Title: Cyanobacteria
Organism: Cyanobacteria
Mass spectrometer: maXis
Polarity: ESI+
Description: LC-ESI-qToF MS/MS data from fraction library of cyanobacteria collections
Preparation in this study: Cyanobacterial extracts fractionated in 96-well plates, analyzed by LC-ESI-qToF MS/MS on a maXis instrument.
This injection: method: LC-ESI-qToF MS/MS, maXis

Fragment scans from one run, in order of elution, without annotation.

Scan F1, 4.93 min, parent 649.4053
229.073:44  273.118:38  288.171:40  327.184:39  333.199:39  339.195:50  341.207:100  361.206:57  369.676:47  466.258:47

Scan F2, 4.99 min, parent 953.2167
235.208:10  378.098:11  381.141:10  452.094:36  453.102:16  454.092:20  488.071:100  489.071:22  490.069:67  492.071:16

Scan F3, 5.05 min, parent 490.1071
342.126:16  378.107:9  385.207:10  391.186:9  442.190:10  452.094:39  453.092:12  454.089:14  456.093:11  488.071:100

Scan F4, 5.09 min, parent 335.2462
70.978:26  105.070:32  204.107:47  207.096:46  246.168:37  247.129:46  287.169:28  291.195:46  292.097:29  333.203:100

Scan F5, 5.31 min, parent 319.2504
147.078:23  171.120:30  189.126:30  217.168:25  242.285:61  242.800:27  273.182:39  282.121:25  301.213:100  302.219:41

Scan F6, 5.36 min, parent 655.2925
263.132:48  467.218:47  507.202:54  523.195:100  524.172:44  525.208:57  539.234:76  551.225:83  553.205:64  568.229:90

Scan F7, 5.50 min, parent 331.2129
110.981:60  179.056:64  207.106:64  218.976:60  237.133:63  264.148:70  288.133:63  303.255:68  329.206:73  329.237:100

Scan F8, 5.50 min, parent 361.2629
141.069:56  143.001:52  163.099:56  166.073:52  176.115:62  185.015:57  192.083:54  285.152:53  359.220:99  359.249:100

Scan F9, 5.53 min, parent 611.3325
451.209:34  464.220:34  466.233:50  538.255:100  539.255:47  551.263:45  565.270:41  566.243:42  567.294:87  568.297:51

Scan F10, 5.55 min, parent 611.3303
421.237:18  451.216:29  465.230:29  466.238:25  479.243:24  507.269:18  538.257:100  539.264:37  567.299:96  568.300:17

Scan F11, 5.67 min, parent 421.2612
116.106:56  286.153:67  293.691:51  335.172:91  339.200:57  342.186:66  351.178:98  373.192:98  385.238:100  392.223:61

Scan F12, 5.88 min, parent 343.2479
117.066:20  120.089:13  155.091:19  157.091:17  171.117:19  325.214:100  326.216:18  327.224:17  341.210:39  341.275:16

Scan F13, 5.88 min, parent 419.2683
178.094:15  179.068:31  180.073:18  218.089:17  219.098:100  220.102:34  247.130:25  273.148:64  331.147:16  343.222:19

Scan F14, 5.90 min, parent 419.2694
170.056:10  179.067:44  180.072:9  219.100:100  220.099:13  247.130:11  273.144:19  287.158:9  331.150:14  331.189:9

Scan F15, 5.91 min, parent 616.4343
152.069:100  153.069:56  288.996:51  361.242:98  364.868:54  379.254:84  380.255:58  394.056:58  490.340:75  594.532:49

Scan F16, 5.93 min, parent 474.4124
109.099:7  144.105:7  218.133:5  236.149:100  237.149:15  238.150:7  449.249:6  456.372:13  457.372:11  472.312:7

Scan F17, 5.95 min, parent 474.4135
144.101:12  231.912:7  236.149:100  237.150:22  314.279:10  323.213:7  334.852:6  414.781:8  456.372:14  457.368:13

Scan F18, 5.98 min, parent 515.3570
185.123:69  189.078:72  263.085:74  315.977:72  318.209:87  329.213:69  348.982:68  377.007:68  452.289:100  493.780:99

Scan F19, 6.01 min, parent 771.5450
135.118:75  185.112:74  203.047:72  273.144:71  353.071:86  385.233:86  417.246:69  466.218:83  633.001:100  685.645:77

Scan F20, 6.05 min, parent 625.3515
319.116:29  421.243:46  466.235:29  494.269:34  538.255:100  551.264:42  579.293:43  580.302:33  581.312:94  582.327:44

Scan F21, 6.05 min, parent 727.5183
194.907:70  219.054:100  232.082:70  271.151:68  300.015:67  379.172:73  404.252:67  497.208:76  509.313:67  675.354:67

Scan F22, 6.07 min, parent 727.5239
146.102:56  203.135:61  243.121:55  301.141:100  317.222:66  326.216:56  373.179:55  388.199:91  389.265:56  528.266:56

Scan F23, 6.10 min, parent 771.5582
97.023:90  227.153:98  237.249:100  341.162:92  363.933:92  377.220:86  397.202:98  458.054:90  459.034:86  718.972:92

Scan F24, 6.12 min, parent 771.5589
177.059:73  226.093:69  235.139:72  506.237:70  688.367:75  756.405:73  767.536:72  768.435:85  769.300:100  769.511:78

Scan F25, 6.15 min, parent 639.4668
125.096:44  263.103:54  287.163:42  299.134:42  333.212:100  365.207:46  373.170:42  553.303:76  568.225:58  626.234:47

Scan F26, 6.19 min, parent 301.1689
123.121:80  129.070:80  135.077:78  138.144:92  169.102:100  177.091:95  191.909:83  197.154:81  217.160:88  269.137:86

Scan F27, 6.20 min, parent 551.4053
109.099:84  153.027:85  189.129:89  193.107:84  245.078:79  368.156:100  491.184:81  527.483:84  549.194:97  549.318:98

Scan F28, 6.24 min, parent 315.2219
165.048:65  179.178:77  183.142:75  189.093:66  239.094:100  246.098:66  257.102:97  268.308:75  273.236:86  279.229:68

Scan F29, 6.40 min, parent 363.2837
139.121:16  173.133:19  177.091:15  201.127:22  233.116:17  279.192:16  295.162:18  301.214:17  345.253:18  361.233:100

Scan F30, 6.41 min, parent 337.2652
109.096:8  177.127:10  207.098:100  208.102:20  235.130:40  240.225:8  241.167:8  261.193:9  304.235:8  319.224:9
